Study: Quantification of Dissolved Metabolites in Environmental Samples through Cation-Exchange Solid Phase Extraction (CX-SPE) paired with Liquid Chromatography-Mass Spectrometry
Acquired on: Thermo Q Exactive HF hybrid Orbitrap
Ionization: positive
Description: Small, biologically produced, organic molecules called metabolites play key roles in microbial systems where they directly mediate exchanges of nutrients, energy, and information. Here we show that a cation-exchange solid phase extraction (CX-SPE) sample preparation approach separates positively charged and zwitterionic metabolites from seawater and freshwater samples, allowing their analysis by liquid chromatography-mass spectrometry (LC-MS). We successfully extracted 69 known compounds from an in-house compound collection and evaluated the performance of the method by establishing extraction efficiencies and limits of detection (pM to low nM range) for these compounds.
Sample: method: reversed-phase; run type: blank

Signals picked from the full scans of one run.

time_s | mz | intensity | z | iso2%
73 | 224.165 | 1.8e5 | - | -
73 | 188.071 | 2.4e5 | - | -
73 | 274.122 | 1.7e5 | - | -
73 | 338.012 | 9.5e4 | - | -
73 | 180.159 | 4.8e5 | 1 | -
73 | 117.091 | 2.3e5 | - | -
73 | 152.128 | 1.6e5 | - | -
74 | 228.032 | 1.7e5 | - | -
74 | 249.132 | 9.2e4 | - | -
74 | 190.090 | 8.8e4 | - | -
74 | 115.095 | 8.4e4 | - | -
74 | 200.973 | 1.3e5 | - | -
74 | 241.028 | 1.3e5 | - | -
75 | 204.150 | 1.1e5 | - | -
75 | 116.071 | 4.1e5 | - | -
75 | 350.048 | 2.1e5 | - | -
75 | 248.140 | 1.9e5 | - | -
75 | 238.180 | 1.8e5 | - | -
75 | 391.075 | 1.2e5 | - | -
75 | 99.014 | 1.0e5 | - | -
75 | 187.079 | 4.7e5 | - | -
75 | 166.050 | 3.9e5 | - | -
75 | 211.108 | 2.0e5 | - | -
75 | 312.217 | 1.9e5 | - | -
75 | 146.118 | 1.5e5 | - | -
75 | 183.048 | 1.2e5 | - | -
75 | 237.132 | 1.1e5 | - | -
75 | 203.023 | 9.5e4 | - | -
75 | 188.032 | 9.0e4 | - | -
76 | 296.186 | 3.1e5 | 1 | -
76 | 148.039 | 2.7e5 | - | -
76 | 129.053 | 9.6e4 | - | -
76 | 166.123 | 1.6e5 | - | -
76 | 197.063 | 1.3e5 | - | -
77 | 374.037 | 1.7e5 | - | -
77 | 137.096 | 1.6e5 | - | -
77 | 220.133 | 1.5e5 | - | -
77 | 159.011 | 1.0e5 | - | -
77 | 119.049 | 8.9e4 | - | -
77 | 99.081 | 1.4e5 | - | -
